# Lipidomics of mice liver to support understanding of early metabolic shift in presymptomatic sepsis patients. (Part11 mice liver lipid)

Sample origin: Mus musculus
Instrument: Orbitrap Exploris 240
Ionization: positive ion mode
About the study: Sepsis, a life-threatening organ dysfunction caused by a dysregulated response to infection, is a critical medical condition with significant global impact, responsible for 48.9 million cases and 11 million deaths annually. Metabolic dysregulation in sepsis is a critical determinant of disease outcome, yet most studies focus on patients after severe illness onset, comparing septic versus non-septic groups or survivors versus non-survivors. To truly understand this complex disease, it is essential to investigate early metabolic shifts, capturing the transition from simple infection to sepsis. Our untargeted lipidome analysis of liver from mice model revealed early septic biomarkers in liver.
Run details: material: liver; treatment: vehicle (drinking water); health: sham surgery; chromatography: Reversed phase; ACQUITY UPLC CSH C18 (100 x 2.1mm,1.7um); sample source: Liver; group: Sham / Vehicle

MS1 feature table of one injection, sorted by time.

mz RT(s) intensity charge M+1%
864.265 569 2.1e6 - -
865.267 569 1.9e6 1 75
850.306 569 1.4e6 1 43
818.639 569 7.1e5 - -
913.527 569 6.8e5 - -
752.560 569 6.7e5 - -
908.242 569 6.3e5 - -
841.528 569 5.3e5 - -
429.089 569 5.3e5 - -
844.293 569 4.8e5 - -
803.255 569 4.5e5 - -
204.572 569 4.2e5 - -
741.194 570 1.9e6 1 75
819.178 570 1.7e6 1 71
819.198 570 1.3e6 - -
892.215 570 2.6e6 1 80
860.328 570 1.7e6 1 78
744.196 570 5.8e5 - -
359.029 570 5.7e5 - -
874.343 571 2.5e6 1 86
891.210 571 2.4e6 - -
968.294 571 1.0e6 - -
299.062 571 8.9e5 - -
949.180 571 7.8e5 - -
840.210 571 7.1e5 - -
204.567 571 3.1e5 - -
804.260 571 3.1e5 - -
849.311 572 2.6e6 - -
801.160 572 2.1e6 1 79
932.204 572 9.3e5 1 94
954.281 572 3.6e6 1 94
922.217 572 3.4e6 - -
924.216 572 2.5e6 - -
982.311 572 2.4e6 1 93
931.200 572 8.4e5 - -
845.292 572 7.6e5 - -
867.541 572 6.0e5 - -
920.200 572 5.8e5 1 91
985.309 573 1.3e6 1 67
969.299 573 1.0e6 1 86
947.180 573 1.0e6 1 59
1048.203 573 7.5e5 - -
371.241 573 5.4e5 - -
939.231 573 5.2e5 - -
953.249 573 4.7e5 - -
1044.202 574 2.0e6 1 104
614.179 574 1.6e6 1 28
916.117 574 1.0e6 1 65
936.304 574 9.3e5 1 86
915.117 574 8.9e5 - -
931.252 574 8.0e5 - -
959.277 574 5.1e5 - -
1057.328 574 4.0e5 1 93
965.228 574 3.6e5 1 71
901.184 574 3.4e5 - -
984.244 574 4.5e5 - -
1100.268 574 4.4e5 - -
1031.174 574 4.3e5 - -
703.216 574 3.2e5 - -
1000.268 575 2.1e6 1 96
925.215 575 1.4e6 - -
1101.266 575 6.1e5 - -
1072.229 575 3.7e5 1 87
482.404 575 3.0e5 - -
938.303 576 6.7e5 - -
1320.080 576 4.9e5 1 123
875.183 576 3.5e5 1 76
1005.266 576 3.1e5 - -
805.066 576 4.2e5 - -
808.080 576 4.0e5 - -
576.475 577 1.7e6 1 44
611.608 577 1.7e6 1 62
769.556 577 9.5e5 - -
1028.172 577 8.8e5 1 97
1098.011 577 8.7e5 1 81
1102.263 577 4.6e5 1 68
1032.173 577 4.2e5 - -
597.594 577 3.4e5 - -
863.638 577 3.3e5 - -
777.231 577 3.1e5 - -
1056.330 577 4.3e5 - -
1370.093 578 1.4e6 1 76
864.072 578 6.2e5 - -
807.573 578 6.1e5 - -
804.567 578 4.3e5 - -
900.571 579 1.5e6 1 55
768.554 579 1.6e6 - -
810.729 580 2.0e6 - -
829.576 580 1.1e6 2 115
1235.374 580 8.3e5 1 68
820.585 580 7.9e5 - -
883.688 580 7.3e5 1 78
489.757 580 5.6e5 - -
797.084 580 5.2e5 - -
868.652 580 5.1e5 - -
202.904 580 5.1e5 - -
202.898 580 4.2e5 - -
1107.168 581 2.5e6 1 85
894.556 581 1.8e6 - -
833.087 581 1.5e6 - -
821.048 581 8.1e5 - -
890.538 581 6.2e5 - -
1260.371 581 5.3e5 2 163
967.566 581 5.2e5 1 65
821.549 581 3.9e5 - -
274.274 581 3.0e5 - -
821.591 581 1.6e6 2 108
1133.202 581 8.1e5 1 85
1160.232 581 8.1e5 1 112
830.503 581 7.5e5 - -
817.575 581 7.2e5 - -
1237.880 581 5.9e5 2 106
1229.353 581 5.2e5 - -
833.638 581 4.2e5 - -
1261.878 581 4.0e5 - -
1104.170 582 4.4e6 1 108
1162.232 582 1.1e6 1 68
865.641 582 8.2e5 - -
1132.200 582 7.1e5 - -
202.647 582 6.5e5 - -
892.543 582 5.5e5 - -
813.558 582 4.6e5 - -
884.527 582 4.5e5 - -
1214.888 582 4.1e5 - -
389.397 582 4.0e5 - -
811.100 582 3.8e5 - -
227.452 582 3.3e5 - -
849.560 583 4.2e6 - -
814.535 583 3.0e6 1 57
824.556 583 1.7e6 1 50
202.653 583 1.1e6 - -
895.559 583 9.1e5 - -
1226.380 583 6.8e5 2 125
632.524 583 6.7e5 - -
770.605 583 5.6e5 - -
1249.377 583 5.4e5 - -
1227.892 583 5.4e5 - -
876.503 583 4.2e5 - -
824.610 583 3.8e5 - -
927.269 583 2.9e6 - -
424.777 583 1.1e6 2 54
1234.870 583 7.3e5 - -
227.449 583 4.4e5 - -
786.696 584 1.2e6 - -
966.561 584 8.4e5 - -
863.567 584 6.8e5 - -
929.266 584 5.8e5 - -
962.538 584 5.2e5 - -
952.302 584 4.3e5 1 83
732.548 584 3.4e5 - -
877.158 585 2.0e6 - -
482.405 585 4.3e5 - -
879.158 586 1.7e6 - -
874.572 586 4.6e5 - -
611.185 586 3.2e5 - -
839.626 587 1.3e6 - -
819.574 587 1.2e6 - -
862.250 587 6.8e5 - -
1030.171 587 6.4e5 - -
881.158 587 5.6e5 - -
994.558 587 4.4e5 1 84
826.558 587 3.6e5 - -
921.203 587 2.3e6 - -
920.201 587 2.3e6 - -
863.252 587 6.8e5 1 67
896.300 587 3.4e5 - -
858.599 588 1.3e6 1 59
838.623 589 4.6e6 - -
890.281 589 2.9e6 1 76
818.568 589 2.2e6 - -
899.140 589 1.7e6 - -
902.137 589 1.2e6 1 52
880.158 589 9.5e5 - -
950.249 589 4.6e6 1 95
915.116 589 4.2e6 1 82
878.158 589 1.6e6 - -
927.214 589 1.5e6 1 32
908.200 589 4.7e5 1 90
980.335 589 3.2e5 - -
222.113 589 3.1e5 - -
900.140 590 1.7e6 - -
901.135 591 2.0e6 - -
926.215 591 3.4e6 - -
853.251 591 5.8e5 1 52
1086.248 591 4.8e5 - -
1065.133 591 3.9e5 1 97
587.465 592 3.9e5 1 37
879.285 593 4.4e5 1 88
1087.251 593 5.4e5 1 103
603.439 593 3.1e5 - -
1072.234 594 1.4e6 1 106
878.284 594 4.8e5 - -
815.214 595 1.8e6 1 79
852.249 595 1.0e6 - -
582.509 595 3.9e5 1 40
1100.266 595 8.5e5 1 102
288.922 597 3.1e5 - -
936.304 597 4.8e5 - -
862.633 597 4.2e5 - -
938.303 597 3.8e5 - -
937.306 599 4.4e5 - -
1058.312 600 8.7e5 1 103
1031.277 600 1.3e6 1 81
848.615 600 7.0e5 1 64
760.237 602 2.3e6 1 76
1002.246 602 2.3e6 1 85
1020.538 602 4.1e5 - -
867.541 602 3.7e5 - -
1030.278 603 1.2e6 - -
1044.291 603 6.9e5 1 76
907.557 603 6.1e5 - -
794.606 603 4.6e5 1 48
768.554 604 3.4e6 1 43
870.552 604 2.5e6 1 52
797.591 604 2.5e6 2 80
938.538 604 1.1e6 1 68
1240.866 604 7.1e5 - -
203.081 604 6.8e5 - -
928.530 604 4.8e5 - -
848.558 604 4.5e5 - -
845.653 604 4.5e5 - -
816.568 604 3.9e5 - -
809.084 604 2.9e6 - -
412.778 604 1.3e6 2 50
942.560 604 1.0e6 1 82
748.587 604 9.7e5 1 49
1198.374 604 8.8e5 2 136
866.543 604 8.2e5 - -
927.253 604 7.9e5 - -
929.249 604 6.7e5 - -
906.548 604 5.9e5 - -
868.545 604 5.8e5 - -
971.560 604 5.6e5 - -
860.522 604 5.2e5 - -
1241.352 604 5.1e5 - -
791.616 604 4.6e5 - -
1203.384 604 4.5e5 - -
1006.526 604 4.1e5 - -
477.756 604 3.8e5 - -
841.582 604 3.8e5 - -
805.575 605 1.9e6 2 104
1201.378 605 8.7e5 2 152
873.561 605 7.5e5 1 73
827.561 605 6.8e5 - -
1232.364 605 5.3e5 2 160
855.574 605 4.8e5 - -
894.564 605 3.8e5 - -
835.556 605 3.7e5 - -
554.175 605 3.6e5 - -
876.570 606 1.9e6 1 73
818.609 606 1.8e6 1 52
1224.377 606 1.4e6 2 131
203.086 606 1.1e6 - -
839.569 606 1.0e6 2 101
1011.250 606 7.4e5 - -
970.212 606 7.4e5 3 115
968.213 606 7.2e5 - -
967.211 606 7.1e5 - -
892.546 606 6.2e5 - -
720.545 606 6.0e5 - -
785.590 606 4.0e5 - -
821.582 606 3.6e5 - -
830.642 606 3.6e5 - -
758.571 606 1.7e6 1 61
806.575 606 1.5e6 1 24
1240.359 606 6.1e5 - -
810.085 606 5.5e5 - -
1010.250 606 5.1e5 - -
1248.874 606 5.1e5 - -
843.085 606 4.4e5 - -
550.217 606 3.5e5 - -
776.237 606 3.0e5 - -
786.751 607 1.1e6 - -
859.692 607 9.8e5 1 56
1190.387 607 8.6e5 2 179
1191.887 607 7.8e5 - -
969.206 607 7.1e5 - -
874.066 607 5.9e5 - -
872.559 607 5.6e5 - -
811.101 607 5.0e5 - -
1233.870 607 4.6e5 - -
1001.271 607 4.6e5 - -
850.572 607 4.4e5 - -
1028.285 608 1.6e6 - -
786.450 608 1.0e6 1 58
893.557 608 6.4e5 - -
786.777 608 6.1e5 - -
854.575 608 5.1e5 - -
945.574 608 5.0e5 - -
807.075 608 4.6e5 - -
922.516 608 3.8e5 - -
822.089 608 3.1e5 - -
1000.513 609 3.9e5 - -
1005.168 610 2.0e6 1 98
1040.301 610 1.8e6 1 99
1027.285 610 1.8e6 - -
1026.282 610 1.5e6 - -
1016.266 610 1.4e6 1 55
991.188 610 9.0e5 - -
1000.259 610 4.4e5 - -
993.187 610 3.3e5 - -
833.586 610 3.2e5 - -
834.598 610 1.9e6 1 44
990.187 610 7.8e5 - -
989.185 610 7.2e5 - -
815.624 611 7.9e5 - -
844.652 611 6.3e5 - -
1029.284 612 9.1e5 - -
740.519 612 3.4e5 - -
992.188 612 5.2e5 - -
1072.233 614 3.0e6 1 100
663.495 614 1.0e6 - -
679.470 614 8.2e5 - -
796.582 614 4.6e5 - -
1070.219 614 3.6e5 - -
608.525 614 1.9e6 1 45
613.481 614 1.6e6 1 48
629.454 614 1.5e6 1 41
658.540 614 1.4e6 1 45
728.230 614 7.1e5 1 67
636.557 614 7.1e5 1 37
1100.266 615 3.6e6 1 104
1086.250 615 9.1e5 1 100
1105.260 615 6.4e5 1 48
686.573 615 5.0e5 1 52
664.498 615 4.9e5 - -
730.227 616 3.5e5 1 53
282.905 616 3.5e5 - -
1066.133 616 3.1e5 1 85
214.918 619 3.4e5 - -
288.922 619 3.0e5 - -
274.274 619 3.2e5 - -
780.250 620 1.1e6 - -
1132.201 620 6.8e5 - -
816.299 620 6.1e5 - -
628.194 620 4.2e5 - -
932.205 620 3.9e5 - -
802.284 621 2.5e6 1 77
956.280 621 9.1e5 1 59
840.173 621 7.9e5 - -
653.454 621 3.8e5 - -
1105.171 621 2.7e6 - -
1160.232 621 1.6e6 1 95
1133.202 621 9.4e5 1 78
1109.170 621 5.7e5 - -
855.149 622 3.2e6 1 79
1104.171 622 2.4e6 - -
890.282 622 2.3e6 1 84
982.312 622 1.5e6 - -
300.145 622 5.9e5 - -
893.213 622 5.0e5 - -
861.236 623 2.1e6 - -
1162.231 623 1.8e6 1 66
954.280 623 1.1e6 - -
842.173 623 8.7e5 - -
970.298 623 5.7e5 - -
933.203 623 5.5e5 - -
986.307 623 5.2e5 - -
1106.171 623 3.7e6 1 45
926.252 623 2.7e6 1 82
983.315 623 1.6e6 1 77
782.568 623 1.0e6 - -
859.148 623 9.5e5 - -
891.212 623 8.6e5 - -
1135.199 623 6.3e5 - -
841.643 624 2.3e6 - -
860.235 624 2.3e6 - -
718.575 624 1.2e6 - -
848.234 624 6.6e5 - -
760.237 625 1.6e6 1 77
792.543 625 1.3e6 - -
415.037 625 1.0e6 - -
806.504 625 3.1e6 - -
308.026 625 2.0e6 - -
839.173 625 9.2e5 - -
892.212 625 8.8e5 - -
852.507 626 1.7e6 1 54
250.076 626 1.4e6 - -
787.529 626 1.4e6 2 102
874.488 626 1.3e6 - -
1049.300 626 6.7e5 - -
355.070 627 3.7e6 1 36
774.601 627 3.6e6 1 54
203.081 627 2.4e6 - -
999.465 627 2.2e6 - -
224.128 627 1.5e6 - -
842.647 627 1.4e6 - -
445.120 627 1.4e6 - -
269.978 627 9.2e5 - -
299.062 627 4.7e6 1 20
1025.301 627 4.1e6 - -
285.010 627 2.5e6 - -
371.101 627 2.1e6 - -
706.496 627 2.1e6 - -
225.043 627 1.8e6 - -
249.576 627 1.6e6 - -
1033.315 627 1.4e6 - -
1015.304 627 1.3e6 - -
227.448 627 1.1e6 - -
227.022 627 9.1e5 - -
